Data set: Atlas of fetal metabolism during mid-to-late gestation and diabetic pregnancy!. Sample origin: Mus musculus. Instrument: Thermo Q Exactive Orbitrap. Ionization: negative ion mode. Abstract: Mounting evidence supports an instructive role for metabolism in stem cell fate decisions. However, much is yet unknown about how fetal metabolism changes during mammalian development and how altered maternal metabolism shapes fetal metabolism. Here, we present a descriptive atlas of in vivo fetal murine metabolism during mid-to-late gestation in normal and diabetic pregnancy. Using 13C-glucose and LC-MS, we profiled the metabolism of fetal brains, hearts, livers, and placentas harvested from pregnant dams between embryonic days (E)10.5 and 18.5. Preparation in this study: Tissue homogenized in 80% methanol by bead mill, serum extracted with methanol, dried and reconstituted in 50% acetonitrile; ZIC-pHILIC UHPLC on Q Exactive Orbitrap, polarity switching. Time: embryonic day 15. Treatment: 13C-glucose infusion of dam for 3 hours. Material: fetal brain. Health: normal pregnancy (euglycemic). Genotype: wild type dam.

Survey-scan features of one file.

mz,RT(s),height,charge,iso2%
398.096,414,6.2e4,-,-
195.068,414,6.0e4,-,-
375.112,414,4.9e4,-,-
88.002,414,4.9e4,-,-
149.043,418,1.6e5,-,-
443.118,418,1.6e5,-,-
314.017,418,1.6e5,-,-
341.070,418,6.7e4,-,-
383.098,418,5.5e4,-,-
221.065,418,4.6e4,-,-
143.033,418,4.6e4,-,-
133.050,421,1.2e5,-,-
231.097,421,1.1e5,-,-
369.065,421,8.4e4,-,-
999.103,424,1.5e5,-,-
334.043,424,1.2e5,-,-
168.041,424,9.7e4,-,-
254.032,424,8.5e4,-,-
881.160,424,5.5e4,-,-
167.995,427,1.2e5,-,-
253.012,427,8.8e4,-,-
310.089,427,7.3e4,-,-
304.068,429,2.0e5,1,-
294.027,429,2.0e5,-,-
90.044,429,1.6e5,-,-
226.046,429,1.5e5,-,-
106.979,429,1.2e5,-,-
81.951,429,9.5e4,-,-
93.971,429,8.4e4,-,-
152.994,429,7.3e4,-,-
880.144,432,1.5e5,-,-
363.072,432,1.2e5,-,-
632.112,432,1.2e5,-,-
299.099,432,1.0e5,-,-
149.985,432,9.9e4,-,-
182.937,432,7.6e4,-,-
912.124,432,7.5e4,-,-
128.006,432,7.2e4,-,-
242.078,432,6.6e4,-,-
302.098,432,5.7e4,-,-
130.044,435,1.8e5,-,-
423.092,435,1.5e5,-,-
886.198,435,1.1e5,-,-
278.996,435,1.0e5,-,-
106.039,435,9.6e4,-,-
300.019,435,9.3e4,-,-
470.057,435,8.8e4,-,-
207.988,435,8.1e4,-,-
88.044,435,7.6e4,-,-
299.983,435,7.4e4,-,-
116.033,435,7.1e4,-,-
89.036,435,6.7e4,-,-
175.054,438,2.0e5,-,-
174.992,438,1.9e5,-,-
175.084,438,1.8e5,-,-
761.185,438,1.4e5,-,-
425.051,438,1.4e5,-,-
432.125,438,1.3e5,-,-
130.065,438,1.3e5,-,-
596.081,438,1.2e5,-,-
236.003,438,1.0e5,-,-
892.253,438,8.4e4,-,-
918.181,438,5.8e4,-,-
169.006,438,5.4e4,-,-
175.041,441,2.3e5,-,-
84.007,441,2.1e5,-,-
402.161,441,2.0e5,-,-
175.010,441,2.0e5,-,-
277.057,441,1.9e5,-,-
392.198,441,1.6e5,-,-
299.030,441,1.6e5,-,-
145.065,441,1.3e5,-,-
341.148,441,1.2e5,-,-
304.077,441,1.1e5,-,-
88.029,441,1.1e5,-,-
292.057,441,1.1e5,-,-
556.119,441,1.1e5,-,-
353.093,441,1.0e5,-,-
407.198,441,9.9e4,-,-
631.116,441,9.4e4,-,-
382.060,441,9.1e4,-,-
83.012,441,8.8e4,-,-
351.124,441,7.7e4,-,-
88.033,441,7.5e4,-,-
300.094,441,7.3e4,-,-
283.112,441,5.3e4,-,-
111.018,441,5.2e4,-,-
91.242,441,3.8e4,-,-
145.066,444,2.2e5,-,-
276.129,444,2.1e5,-,-
228.079,444,2.0e5,-,-
337.087,444,2.0e5,-,-
522.084,444,1.9e5,-,-
152.042,444,1.9e5,-,-
71.012,444,1.6e5,-,-
113.022,444,1.6e5,-,-
562.174,444,1.5e5,-,-
278.032,444,1.4e5,-,-
319.076,444,1.3e5,-,-
145.049,444,1.0e5,-,-
322.087,444,8.7e4,-,-
145.068,444,8.7e4,-,-
321.103,444,8.2e4,-,-
310.123,444,7.6e4,-,-
767.240,444,7.2e4,-,-
145.107,444,7.0e4,-,-
838.128,444,6.9e4,-,-
323.071,444,6.4e4,-,-
298.111,444,6.2e4,-,-
201.019,444,5.8e4,-,-
311.060,444,5.8e4,-,-
98.005,444,5.3e4,-,-
374.050,444,4.1e4,-,-
384.048,444,3.7e4,-,-
238.018,447,1.5e5,-,-
73.568,447,1.2e5,-,-
808.166,447,1.1e5,-,-
125.034,447,8.5e4,-,-
349.064,447,7.6e4,-,-
96.975,447,6.7e4,-,-
350.980,447,6.1e4,-,-
95.023,447,5.2e4,-,-
73.567,447,4.6e4,-,-
145.042,450,2.0e5,-,-
167.042,450,1.2e5,-,-
121.039,450,9.4e4,-,-
149.073,450,9.3e4,-,-
321.128,450,7.3e4,-,-
163.059,450,5.0e4,-,-
341.049,450,4.8e4,-,-
145.036,450,4.0e4,-,-
102.062,450,3.0e4,-,-
365.133,453,1.2e5,-,-
188.102,453,1.1e5,-,-
182.954,453,6.8e4,-,-
413.153,453,6.8e4,-,-
322.019,453,6.6e4,-,-
196.027,453,6.3e4,-,-
281.266,453,4.8e4,-,-
412.029,453,4.4e4,-,-
305.043,453,4.2e4,-,-
378.070,457,1.4e5,-,-
766.103,457,1.3e5,1,-
219.068,457,1.1e5,-,-
254.696,457,8.4e4,-,-
394.097,457,8.0e4,-,-
221.075,457,6.9e4,-,-
556.101,457,4.7e4,-,-
355.077,457,2.8e4,-,-
613.156,459,1.9e5,1,30
130.040,459,1.7e5,-,-
306.130,459,1.6e5,-,-
375.035,459,1.4e5,-,-
146.023,459,1.3e5,-,-
253.000,459,1.1e5,-,-
481.097,459,1.0e5,-,-
220.072,459,9.1e4,-,-
393.046,459,8.9e4,-,-
293.041,459,6.0e4,-,-
153.531,459,5.8e4,-,-
217.081,459,5.1e4,-,-
193.034,459,3.3e4,-,-
117.054,459,2.9e4,-,-
146.037,462,1.8e5,-,-
313.126,462,1.7e5,-,-
264.107,462,1.6e5,-,-
272.087,462,1.5e5,-,-
328.056,462,1.5e5,-,-
328.126,462,1.2e5,-,-
339.062,462,9.4e4,-,-
76.519,462,6.3e4,-,-
135.539,462,4.8e4,-,-
129.539,462,4.6e4,-,-
291.076,462,4.3e4,-,-
324.092,462,4.3e4,-,-
225.097,462,4.2e4,-,-
218.029,462,3.9e4,-,-
143.044,462,3.8e4,-,-
307.113,465,2.2e5,-,-
306.136,465,1.7e5,-,-
306.089,465,1.6e5,-,-
444.169,465,1.1e5,-,-
353.070,465,1.0e5,-,-
281.043,465,8.6e4,-,-
271.059,465,7.5e4,-,-
306.098,465,6.9e4,-,-
429.101,465,5.5e4,-,-
358.088,465,5.1e4,-,-
295.092,465,4.8e4,-,-
166.016,465,4.8e4,-,-
144.065,465,4.3e4,-,-
299.022,465,4.0e4,-,-
321.064,465,3.8e4,-,-
170.044,465,3.6e4,-,-
406.073,465,3.6e4,-,-
184.931,465,3.2e4,-,-
289.069,465,3.2e4,-,-
281.247,465,2.7e4,-,-
95.960,468,1.7e5,-,-
165.057,468,1.0e5,-,-
204.050,468,8.2e4,-,-
99.043,468,7.3e4,-,-
704.193,468,7.1e4,-,-
214.080,468,6.8e4,-,-
306.109,468,5.9e4,-,-
276.108,468,5.8e4,-,-
363.106,468,5.1e4,-,-
454.124,468,5.0e4,-,-
357.131,468,4.8e4,-,-
147.060,468,4.6e4,-,-
316.082,468,4.1e4,-,-
317.085,468,4.0e4,-,-
182.977,468,3.6e4,-,-
94.991,468,3.0e4,-,-
186.112,468,2.9e4,-,-
146.056,471,2.0e5,-,-
96.957,471,1.9e5,-,-
146.030,471,1.8e5,-,-
244.070,471,1.5e5,-,-
361.099,471,1.4e5,1,-
293.097,471,1.3e5,-,-
96.971,471,1.1e5,-,-
147.053,471,1.0e5,-,-
544.164,471,8.8e4,-,-
152.000,471,8.7e4,-,-
315.079,471,8.6e4,-,-
147.052,471,8.0e4,-,-
105.064,471,7.6e4,-,-
287.099,471,6.5e4,-,-
337.126,471,6.0e4,-,-
295.104,471,5.5e4,-,-
294.100,471,5.4e4,-,-
149.048,471,5.3e4,-,-
170.032,471,5.2e4,-,-
351.074,471,5.1e4,-,-
672.204,471,5.1e4,-,-
637.189,471,5.1e4,-,-
819.255,471,4.4e4,-,-
236.029,471,4.2e4,-,-
140.010,471,3.5e4,-,-
185.055,471,3.3e4,-,-
266.039,471,3.3e4,-,-
241.215,471,3.0e4,-,-
128.018,471,2.8e4,-,-
228.062,474,2.2e5,-,-
168.026,474,2.1e5,-,-
174.057,474,2.0e5,-,-
247.092,474,1.9e5,-,-
96.978,474,1.4e5,-,-
98.972,474,1.4e5,-,-
154.025,474,1.3e5,-,-
659.227,474,1.3e5,1,67
96.964,474,1.2e5,-,-
548.187,474,1.2e5,-,-
135.038,474,1.0e5,-,-
476.161,474,9.3e4,-,-
242.078,474,8.0e4,-,-
180.950,474,7.5e4,-,-
96.962,474,7.0e4,-,-
96.976,474,6.3e4,-,-
842.291,474,6.0e4,1,-
477.165,474,5.7e4,-,-
250.091,474,5.5e4,-,-
478.168,474,5.3e4,-,-
167.033,474,4.9e4,-,-
349.118,474,4.8e4,-,-
102.065,474,4.1e4,-,-
304.113,474,3.5e4,-,-
308.061,474,3.2e4,-,-
118.950,474,2.1e4,-,-
174.024,477,2.1e5,-,-
173.977,477,1.9e5,-,-
244.097,477,1.6e5,-,-
226.047,477,1.1e5,-,-
695.239,477,9.8e4,-,-
294.049,477,9.2e4,-,-
245.055,477,9.0e4,-,-
132.044,477,8.5e4,-,-
351.091,477,6.6e4,-,-
512.174,477,5.9e4,-,-
132.022,477,5.2e4,-,-
301.113,477,5.1e4,-,-
72.007,477,4.9e4,-,-
157.048,477,4.9e4,-,-
182.082,477,4.6e4,-,-
249.148,477,3.1e4,-,-
185.153,477,2.8e4,-,-
449.103,477,2.6e4,-,-
169.085,477,2.2e4,-,-
174.099,480,1.4e5,-,-
343.089,480,1.3e5,-,-
96.957,480,1.1e5,-,-
178.053,480,1.0e5,-,-
174.020,480,8.1e4,-,-
423.027,480,5.9e4,-,-
169.029,480,5.6e4,-,-
174.221,480,4.8e4,-,-
224.081,480,2.9e4,-,-
272.052,483,1.3e5,-,-
343.125,483,6.8e4,-,-
382.098,483,6.6e4,-,-
357.152,483,6.5e4,-,-
301.063,483,4.7e4,-,-
267.071,483,3.8e4,-,-
687.221,483,3.5e4,-,-
205.158,483,2.7e4,-,-
321.085,483,2.7e4,-,-
86.023,483,2.0e4,-,-
357.104,487,2.2e5,-,-
315.094,487,2.0e5,1,-
174.007,487,1.8e5,-,-
174.054,487,1.7e5,-,-
142.049,487,5.9e4,-,-
343.073,487,4.4e4,-,-
133.025,487,3.6e4,-,-
673.205,487,2.9e4,-,-
326.108,487,2.4e4,-,-
282.278,487,1.9e4,-,-
174.026,490,1.9e5,-,-
132.011,490,1.3e5,-,-
397.127,490,1.1e5,-,-
196.020,490,1.0e5,-,-
283.096,490,9.7e4,-,-
132.024,490,7.1e4,-,-
236.076,490,6.7e4,-,-
329.058,490,6.2e4,-,-
132.033,490,6.1e4,-,-
371.068,490,5.5e4,-,-
80.963,490,5.5e4,-,-
296.080,490,5.0e4,-,-
304.076,490,4.2e4,-,-
392.094,490,3.9e4,-,-
401.013,490,3.8e4,-,-
374.083,490,3.6e4,-,-
269.087,490,3.1e4,-,-
131.069,490,2.2e4,-,-
245.076,490,2.2e4,-,-
94.969,490,1.8e4,-,-
620.133,493,9.7e4,1,-
662.144,493,9.1e4,-,-
131.033,493,8.6e4,-,-
154.010,493,7.4e4,-,-
191.045,493,5.7e4,-,-
159.028,493,5.2e4,-,-
634.149,493,4.2e4,-,-
243.097,493,3.9e4,-,-
116.045,493,3.2e4,-,-
131.022,493,2.6e4,-,-
112.010,493,1.9e4,-,-
349.062,496,1.5e5,-,-
354.070,496,9.2e4,-,-
174.102,496,8.6e4,-,-
670.162,496,7.9e4,-,-
190.988,496,7.4e4,-,-
307.052,496,6.0e4,-,-
147.008,496,5.7e4,-,-
129.001,496,3.9e4,-,-
208.045,496,3.8e4,-,-
116.958,496,3.4e4,-,-
679.122,496,3.4e4,-,-
268.084,496,3.0e4,-,-
144.028,496,3.0e4,-,-
208.995,496,2.9e4,-,-
99.007,499,1.4e5,-,-
162.021,499,1.3e5,-,-
659.110,499,1.3e5,-,-
274.103,499,1.1e5,-,-
162.039,499,1.1e5,-,-
206.011,499,1.1e5,-,-
549.097,499,1.1e5,-,-
346.028,499,9.8e4,-,-
558.060,499,7.0e4,-,-
478.087,499,6.6e4,-,-
260.022,499,6.3e4,-,-
341.107,499,5.7e4,-,-
248.982,499,4.8e4,-,-
571.078,499,4.7e4,-,-
194.011,499,4.3e4,-,-
304.059,499,4.3e4,-,-
149.032,499,4.0e4,-,-
165.031,499,3.4e4,-,-
498.100,499,3.3e4,-,-
530.102,499,3.2e4,-,-
697.133,499,3.0e4,-,-
213.076,499,2.0e4,-,-
357.080,499,1.9e4,-,-
127.075,499,1.7e4,-,-
427.051,502,1.0e5,-,-
192.986,502,9.6e4,-,-
409.040,502,8.5e4,-,-
203.065,502,8.4e4,-,-
191.009,502,6.3e4,-,-
337.039,502,4.9e4,-,-
172.956,502,4.7e4,-,-
355.050,502,4.7e4,-,-
130.997,502,4.3e4,-,-
150.993,502,4.2e4,-,-
290.032,502,3.5e4,-,-
129.033,502,3.4e4,-,-
391.030,502,3.0e4,-,-
